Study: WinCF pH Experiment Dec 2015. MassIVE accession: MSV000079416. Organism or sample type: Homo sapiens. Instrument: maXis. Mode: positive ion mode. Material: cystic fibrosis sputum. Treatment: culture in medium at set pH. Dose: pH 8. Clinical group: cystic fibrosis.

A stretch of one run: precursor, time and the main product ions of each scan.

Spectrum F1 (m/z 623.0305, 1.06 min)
strong (>30%): 385.0717 455.9728 477.9972 540.0024 540.7236 558.0122 623.0337
medium (5-30%): 112.8939 133.0583 141.0986 142.9417 188.1447 257.9656 258.1604 278.1476 280.1005 316.9437 331.2074 333.9517 343.1629 363.0703 366.8109 386.0145 393.9856 413.9738 415.9824 435.9744 450.0620 456.9964 459.5412 463.8811 471.0027 476.0008 527.8441 560.0068 607.9519

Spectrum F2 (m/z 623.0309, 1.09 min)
strong (>30%): 540.0082 623.0342
medium (5-30%): 104.1183 112.0483 128.0683 152.0592 159.0254 185.9534 188.0738 203.1060 226.9085 245.0815 301.0421 305.9598 307.2129 332.0798 339.1448 340.1266 357.1439 367.0279 372.0454 373.9612 378.9509 394.6606 403.1651 413.9738 450.1337 451.2056 454.2213 475.9902 493.0374 540.2106 558.0201 596.0872 612.7868 614.9933

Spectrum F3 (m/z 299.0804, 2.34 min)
strong (>30%): 136.0609 152.0558 153.0591
medium (5-30%): 103.0764 111.1185 120.0413 126.0674 127.1208 134.8369 135.0274 137.0689 153.0390 157.1311 166.0196 167.1048 173.1302 190.0419 193.9699 197.1640 201.0123 201.0602 202.0480 204.0450 206.8802 212.0791 221.0923 240.2386 242.2580 245.1191 245.9321 246.1036 250.2562 257.2468 258.2501 267.2009 269.1901

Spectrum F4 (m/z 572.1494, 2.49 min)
strong (>30%): 152.0553
medium (5-30%): 101.1040 127.0499 130.0829 134.0301 135.0285 136.0582 140.0640 148.0465 153.0580 155.1513 161.0574 179.0175 185.0925 187.0992 188.1069 200.0411 203.1061 204.0903 213.0877 214.0958 217.1257 225.0872 240.9755 286.1246 288.0951 301.1354 313.2810 316.9262 397.1884 398.9653 414.1996 437.1044 443.2060 460.1895 511.2519

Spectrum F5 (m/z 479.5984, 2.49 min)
strong (>30%): 136.0614
medium (5-30%): 112.0537 127.0805 130.1055 137.0658 147.1143 152.0545 156.0713 197.1277 201.1222 206.0574 210.0920 213.1602 215.0771 216.0852 233.1479 237.1336 243.1095 253.0912 261.1331 268.1701 270.1105 280.1272 326.1404 332.0800 332.2286 333.1750 341.2423 348.0676 379.0143 394.0844 413.2180 448.1875 450.1761 459.0005 476.2291

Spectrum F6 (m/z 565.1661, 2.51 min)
strong (>30%): 136.0606
medium (5-30%): 137.0642 200.9897 216.0915 227.0614 268.0985 332.0738
weak (<5%): 119.0372 129.1211 132.1063 141.0657 152.0545 155.0869 161.0592 173.0910 185.0871 189.0703 193.1043 207.0746 217.0898 230.1216 243.1127 265.1415 274.0914 283.0595 300.1669 325.0536 328.0028 332.1453 333.0734 343.9874 345.0458 364.0143 418.2180 482.3176 491.0755

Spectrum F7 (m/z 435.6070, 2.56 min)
strong (>30%): 112.0504 152.0551 216.0851
medium (5-30%): 113.0529 127.0477 129.1028 132.0994 136.0606 141.1069 145.0648 147.1152 158.0393 161.0549 169.1022 197.1333 204.0932 213.0819 226.1445 231.0917 232.0816 233.0865 244.1645 246.0848 255.1129 262.1654 274.0289 283.0428 294.1597 309.2233 310.1433 329.1702 372.6862 384.4675 393.1931 394.2463 433.2229

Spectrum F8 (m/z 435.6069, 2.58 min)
strong (>30%): 112.0501 136.0615 152.0553 216.0872
medium (5-30%): 95.0265 110.0712 113.0531 129.0979 153.0563 161.0598 189.0946 217.0909 232.0801 234.1555 235.1512 245.0725 287.1210 396.6540 412.1084 413.0951
weak (<5%): 122.0248 142.0639 193.0961 200.0525 204.0650 211.9866 227.1065 237.1215 244.1633 259.1135 260.1288 287.9772 321.7292 332.0716 347.1212 431.7061

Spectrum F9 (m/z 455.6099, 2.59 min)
strong (>30%): 136.0617 152.0558
medium (5-30%): 112.0498 129.1024 135.0322 137.0636 153.0561 216.0864 232.0840 332.0767
weak (<5%): 116.0695 154.0545 155.0796 156.0800 158.0444 159.0457 171.0779 185.0872 187.1040 201.0237 213.0907 214.1541 217.0891 225.1246 229.1544 244.1274 265.1466 278.1115 289.1118 314.0593 321.1661 348.0674 361.2208 387.0251 432.9337 435.2074

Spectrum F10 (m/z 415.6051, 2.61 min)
strong (>30%): 112.0507 136.0617 152.0563 192.0743 216.0860
medium (5-30%): 102.0558 110.0715 112.0298 116.0717 118.0827 127.0515 127.0863 129.1024 137.0592 149.0206 151.1515 153.0490 155.0799 159.1134 170.0603 172.1170 173.1369 183.1156 183.1497 185.1603 203.0995 217.1146 229.1513 253.1263 312.6730 319.0429 326.1516 327.9995 343.1564 364.6771 368.2025

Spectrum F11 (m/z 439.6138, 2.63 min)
strong (>30%): 136.0613 152.0555
medium (5-30%): 129.0994 137.0626 216.0860 332.0754
weak (<5%): 101.0761 112.0502 119.0372 120.0123 126.0650 127.0502 132.0538 135.0291 137.0841 138.0562 143.0774 145.0913 149.0278 161.0611 176.1091 187.0613 189.0896 197.0916 206.0956 244.1709 256.0157 303.1225 314.0544 343.1622 344.1572 378.2217 394.0859 396.1885 408.0322 420.2432

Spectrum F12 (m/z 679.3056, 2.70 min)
strong (>30%): 112.0486 136.0623 152.0527 348.1655 679.3015
medium (5-30%): 110.0707 112.0623 161.0726 171.0778 186.0782 197.0942 204.0846 213.0913 232.0755 235.0824 253.1292 268.1245 286.1313 288.1221 296.1131 313.1578 320.1703 332.1440 340.2332 348.0994 349.0755 350.1981 425.1633 450.0664 462.1617 500.2810 519.2386 529.1560 554.2759 558.7189 561.2450

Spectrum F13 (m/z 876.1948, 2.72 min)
strong (>30%): 152.0564 161.0587
medium (5-30%): 112.0492 126.0650 127.0468 136.0629 153.0611 154.0390 163.0692 179.0679 207.0734 208.0798 216.0899 225.0859 226.0883 232.0814 277.0513 287.1020 305.1050 323.0602 403.0265 403.0903 425.0648 447.2367 482.2561 505.2150 507.2367 508.1773 592.0851 652.0963 682.8269 709.2637 794.3859
weak (<5%): 161.0221 305.0508 608.8025

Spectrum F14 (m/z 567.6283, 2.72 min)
strong (>30%): 112.0515 136.0604 192.0768 207.0813 215.1368 225.0821 247.0692 345.0474
medium (5-30%): 113.0418 127.0531 130.0511 149.0300 173.0935 189.1030 204.0903 224.0950 274.0748 285.1569 299.1722 312.1279 323.0681 325.1502 327.0852 329.1737 332.0801 343.1581 357.1139 393.1417 415.7230 418.1747 421.2128 425.0748 432.1931 486.2413 527.1411 560.7881

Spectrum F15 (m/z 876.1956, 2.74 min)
strong (>30%): 152.0555 161.0570 232.0782
medium (5-30%): 128.0436 151.9882 153.0594 168.0646 179.0626 192.0779 197.0188 204.0817 207.0756 208.0597 225.0833 226.0977 305.0528 305.1032 306.0545 314.9968 323.0674 346.0069 355.0920 358.0349 384.9976 385.0798 403.0266 403.0894 456.2489 458.9790 500.0274 532.2700 588.2555 639.1204 739.8156 744.3536 761.4810

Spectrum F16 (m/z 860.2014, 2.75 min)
strong (>30%): 136.0607
medium (5-30%): 119.0354 138.0504 149.0667 152.0532 161.0584 162.0605 179.0706 207.0754 215.1354 216.0811 221.0625 225.0831 232.0799 239.0445 239.1090 292.1004 305.0483 307.1154 308.0567 329.1449 345.0364 384.1711 403.0224 403.0759 413.1330 425.0688 475.1363 498.2243 609.0952 627.2404 631.0798 637.9801 728.4991 814.1339 860.2136

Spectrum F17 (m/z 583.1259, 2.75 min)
strong (>30%): 112.0503 136.0604 152.0565
medium (5-30%): 111.0534 135.0307 155.0897 161.0579 187.1019 192.0765 216.0831 217.0875 219.1308 232.0835 251.1118 286.1548 325.0642 331.1170 332.0780 333.0769 363.0968 388.0248 396.2419 400.1906 412.2098 414.1802 422.1612 458.9790 475.7128 484.2624 493.2847 494.0621 499.2587 516.1266 516.1808 524.7932 563.2090

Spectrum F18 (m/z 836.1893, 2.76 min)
strong (>30%): 112.0504 161.0583 225.0827 403.0240
medium (5-30%): 95.0222 113.0513 119.0393 127.0513 136.0708 152.0548 192.0742 193.0805 204.0846 207.0775 244.1085 260.0805 290.0486 305.0519 305.1040 306.0514 323.0624 334.0608 405.2115 412.9553 429.1650 433.1400 515.1320 529.1221 569.9485 600.1469 601.3406 609.1562 611.2477 692.1203 696.1793 767.4335

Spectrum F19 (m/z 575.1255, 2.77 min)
strong (>30%): 112.0506 136.0604
medium (5-30%): 113.0482 120.0107 124.8627 127.0804 141.1081 152.0545 192.0742 215.1033 216.0867 217.1159 229.1539 232.0883 233.1494 286.1514 316.1110 319.1738 329.1377 333.1205 343.2403 346.1770 352.0120 357.1735 398.6793 403.1053 414.2004 436.2153 439.1598 442.2062 456.1767 459.7289 472.1382 491.2823 506.1047 508.7825

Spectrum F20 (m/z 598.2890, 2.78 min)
strong (>30%): 127.0468 136.0608 413.1256 428.2002 428.6997 513.2360 513.7408
medium (5-30%): 112.0493 120.0847 143.0880 143.1159 152.0561 161.0558 163.0590 166.0886 171.1131 195.0287 216.0851 217.0962 229.1550 259.0843 284.1533 338.1322 395.1184 434.2369 453.1627 460.2403 467.2051 480.6944 493.0735 493.2845 514.2401 572.1097 596.2261 596.2958 598.2849

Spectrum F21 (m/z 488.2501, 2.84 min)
strong (>30%): 112.0502 143.1159 229.1508
medium (5-30%): 114.0566 118.0848 120.0130 129.0647 129.0986 152.0563 171.1089 171.1125 187.0639 187.1054 216.0853 227.0974 231.0944 241.0780 242.1838 244.1304 245.0756 248.1411 259.0913 285.0262 300.1222 317.1812 327.6574 334.1338 350.1945 350.6821 358.1707 361.1679 367.1426 381.2393 392.1927 455.7484 478.9315

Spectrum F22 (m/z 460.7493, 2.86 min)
strong (>30%): 127.0857 155.0787 213.0815
medium (5-30%): 110.0711 112.0397 172.0907 173.0883 185.0502 195.0732 203.1175 212.1010 214.1525 218.1140 219.0751 229.1557 230.0786 231.0983 233.1162 242.1651 243.1344 250.1555 260.1255 280.1672 311.1314 323.1033 325.1905 331.1823 343.1104 359.2285 402.6866 421.1886 440.2230 445.7122 450.6783 458.2541 459.2221

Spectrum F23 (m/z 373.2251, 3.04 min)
strong (>30%): 129.1017 201.1201 240.1320
medium (5-30%): 102.0618 132.1013 136.0668 141.1004 152.9923 155.1241 156.0974 157.1032 157.1311 167.0817 183.1146 184.0993 185.0547 197.1027 197.1219 205.1255 212.0980 222.0421 246.0880 255.1194 258.1431 259.1718 260.1930 268.1413 276.1543 293.2042 316.2129 317.1954 322.2749 341.2278 356.2395 364.2231 371.2297

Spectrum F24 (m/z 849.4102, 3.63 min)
strong (>30%): 849.4106
medium (5-30%): 115.0885 136.0640 156.0862 176.8643 204.0830 244.1280 274.0913 291.1737 294.0505 314.1460 333.1822 348.1623 348.2180 490.1682 496.3005 502.2463 503.2554 505.2420 506.2344 510.1601 560.2428 561.2559 562.2674 614.7521 618.3097 633.2642 643.2784 719.3609 730.3409 745.3087 807.9799 807.9885 831.4112 840.5845 844.8780

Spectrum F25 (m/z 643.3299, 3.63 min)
strong (>30%): 229.1527
medium (5-30%): 129.1023 132.1017 166.0862 209.0924 212.1452 217.0777 230.1549 234.1044 245.0774 249.1190 286.1354 287.1431 302.0963 370.1579 387.1870 388.1863 397.1700 399.1505 414.2355 415.1838 484.2359 512.2305 643.3323
weak (<5%): 127.0379 132.0263 143.1129 185.1640 213.0905 284.1666 304.1233 330.1638 358.1978 359.1945 369.1851 435.4684

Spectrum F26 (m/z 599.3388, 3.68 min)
strong (>30%): 284.1225 397.2091 482.2935 486.2531 487.2533
medium (5-30%): 116.0737 120.0797 126.0526 136.0629 143.1205 155.0776 168.1007 183.1441 210.0833 211.1434 216.0958 225.1326 239.0660 240.0999 242.1435 254.9510 257.1311 285.1257 300.1598 356.2111 358.1554 369.2146 374.1344 379.1978 398.2080 400.2527 481.1481 510.2829 511.7059 528.3011 579.2932

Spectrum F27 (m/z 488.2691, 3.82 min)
strong (>30%): 201.1235 242.1475 243.1351
medium (5-30%): 93.0752 101.0726 107.0823 117.0739 120.0668 122.0555 132.0993 133.0601 133.1035 171.1038 181.0954 196.1465 197.1277 211.1393 215.1355 226.0889 227.1423 229.1201 231.1112 235.1511 241.1731 245.0704 246.1441 247.1225 250.0549 257.1364 260.1576 269.1183 282.1873 287.1343 385.1344 406.9823 408.1301

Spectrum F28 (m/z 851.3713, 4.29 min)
strong (>30%): 851.3744
medium (5-30%): 103.1248 153.0858 170.0705 187.1010 191.0930 215.1327 298.1693 338.1575 348.1070 429.1654 446.2708 462.9829 466.8449 525.2264 545.1989 564.4146 588.2368 606.8035 610.9730 619.2609 645.8398 652.2442 700.2035 714.2179 793.2217 794.1906 825.1186 831.8589 836.1243 837.0270 842.3900 843.6656 847.7991 848.6096 849.4379

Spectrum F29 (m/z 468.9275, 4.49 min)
strong (>30%): 120.0808 166.0843 200.1362
medium (5-30%): 102.0517 116.0719 124.8428 129.1037 131.0492 185.1646 201.1411 213.1528 222.1132 226.1248 228.1383 243.1282 245.1036 256.1396 298.1761 313.1510 317.2839 329.1307 353.6627 362.7222 367.1959 371.2316 384.7561 387.1736 411.2122 412.2837 413.2873 428.2823 429.2189 430.6945 433.2314 439.7269 450.2438

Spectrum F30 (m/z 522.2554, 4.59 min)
strong (>30%): 302.1492 326.1714
medium (5-30%): 120.0809 154.0834 159.0890 166.0893 168.1523 172.0881 188.0726 199.1067 203.0730 205.0918 206.0917 215.1379 227.0997 243.1301 271.1766 275.0994 279.1625 286.0995 298.1657 300.1518 303.1513 304.1059 328.1647 353.1879 385.2474 386.7198 389.2025 395.1918 399.1912 401.2179 411.2080 442.6620 442.9820 461.2263

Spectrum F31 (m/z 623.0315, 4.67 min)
strong (>30%): 103.0542 119.0523 120.0783 132.1028 142.0591 155.0696 166.0925 175.1054 217.0935 235.0201 239.1184 248.9214 266.1482 282.2708 294.1734 295.1903 320.0696 321.1659 329.0730 361.1640 367.2072 376.0056 393.9741 457.1923 457.2263 518.2518 539.9986 540.9032 558.0302 566.2437 605.9490 607.9522 608.9716 609.9581 610.1672 623.0324

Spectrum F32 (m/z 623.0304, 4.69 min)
strong (>30%): 132.1010 605.9489 623.0315
medium (5-30%): 110.0690 120.0783 136.0723 143.1154 152.0496 166.0862 185.1628 187.1384 199.1340 199.1761 214.0813 218.1404 229.1504 247.1307 257.1526 282.1339 337.6970 342.1721 343.1878 357.0729 360.2164 372.8706 373.1777 390.2031 419.8515 420.1653 427.2935 433.1444 467.1627 497.7677 566.5795 580.3466 609.9576

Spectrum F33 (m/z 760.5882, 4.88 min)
strong (>30%): 184.0739
medium (5-30%): 61.0593 104.0515 120.0784 136.0793 142.1160 185.0656 186.0783 187.0694 187.1021 228.0978 229.1151 263.1482 279.1667 285.1337 295.1665 298.1454 300.1808 304.1166 339.2892 408.1946 417.1799 436.2739 440.8449 476.2468 501.1399 503.1222 507.7389 511.0545 568.3604 597.4089 614.3929 618.3115 675.3112 758.5718 760.5907

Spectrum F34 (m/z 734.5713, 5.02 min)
strong (>30%): 184.0720
medium (5-30%): 129.1076 173.0981 185.0759 185.1006 186.0776 187.1047 215.1414 229.1563 243.1251 243.1530 246.1847 263.1425 287.1613 289.1759 306.1618 323.0818 347.2247 357.1330 359.1155 387.1970 392.2871 392.6612 395.2496 408.1542 419.0780 424.7414 444.1859 479.3665 523.9560 534.9797 546.2482 560.0685 587.3499 714.1380 734.5622

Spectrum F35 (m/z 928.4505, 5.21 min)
strong (>30%): 466.3180 467.3167
medium (5-30%): 114.8647 197.1222 221.0864 337.2752 356.9528 382.9568 390.1914 412.2768 412.3176 413.2829 430.2931 431.2889 437.2066 448.2985 449.2869 449.3143 463.3380 467.4550 468.3150 488.2955 489.3019 529.2661 529.4811 605.5555 608.2294 673.0967 746.6014 761.3281 771.8295 823.1954 824.2851 869.1863 924.0049 928.4540

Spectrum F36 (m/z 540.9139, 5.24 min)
strong (>30%): 352.9471 354.9449 379.0314 381.0297 540.9120
medium (5-30%): 152.9990 200.9518 202.9532 210.0655 274.0310 300.1119 336.9303 353.9504 355.9498 356.9371 380.0310 382.0313 459.9493 461.9441 538.9146
weak (<5%): 141.0020 271.2488 273.9895 276.0896 290.9789 320.9487 344.9431 355.0811 381.0798 383.0422 390.1561 395.4834 427.3183 444.9272 451.4807 462.0039

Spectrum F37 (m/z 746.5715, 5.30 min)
strong (>30%): 184.0711
medium (5-30%): 120.0826 136.0747 177.1579 186.1325 188.0930 212.1022 216.0958 221.1306 231.0930 231.1686 244.1738 247.2369 275.1357 286.1717 310.2947 319.1526 354.9386 356.1810 370.1615 415.0223 457.7067 508.3927 530.2908 558.7049 605.5467 606.5501 723.3363 723.9436 742.5671 742.7386 742.7820 742.9543 743.4106 743.5244 743.5677

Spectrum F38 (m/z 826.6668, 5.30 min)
strong (>30%): 184.0710
medium (5-30%): 146.9817 153.0513 184.0311 200.1367 205.0884 221.2371 240.2386 245.0599 263.1319 265.2677 270.1138 292.0700 316.1552 342.2456 346.1624 362.2301 376.9660 411.7202 437.2042 480.0020 502.3285 527.2692 536.7881 539.8784 561.5135 593.0145 596.8547 602.6139 610.7271 628.6155 639.0554 685.6091 695.0052 824.6597 826.6618

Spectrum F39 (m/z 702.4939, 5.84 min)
strong (>30%): 184.0711 288.2881
medium (5-30%): 119.0861 164.9176 177.0919 185.0748 198.1311 227.1994 231.1718 246.0601 279.2664 282.2743 288.2453 289.2899 302.2639 303.2223 304.2241 304.2799 319.1884 337.1105 337.1421 337.2589 338.2783 344.1978 362.8663 365.1385 405.1839 417.1515 419.2369 423.1722 433.3019 458.7368 546.1417 561.5329 580.1458 585.2371

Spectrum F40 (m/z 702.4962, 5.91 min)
strong (>30%): 184.0718 288.2874
medium (5-30%): 104.1042 117.0524 120.0805 130.0626 159.0852 184.1036 195.0901 200.0693 249.1506 256.1016 266.7723 285.2949 286.2746 287.2789 288.1966 288.3270 289.2909 290.2938 302.1680 304.2796 310.2737 311.2473 341.2940 358.8671 388.2227 455.1896 492.7379
weak (<5%): 268.2534 268.2907 305.2868 307.2830 414.8768 437.2045 546.1462
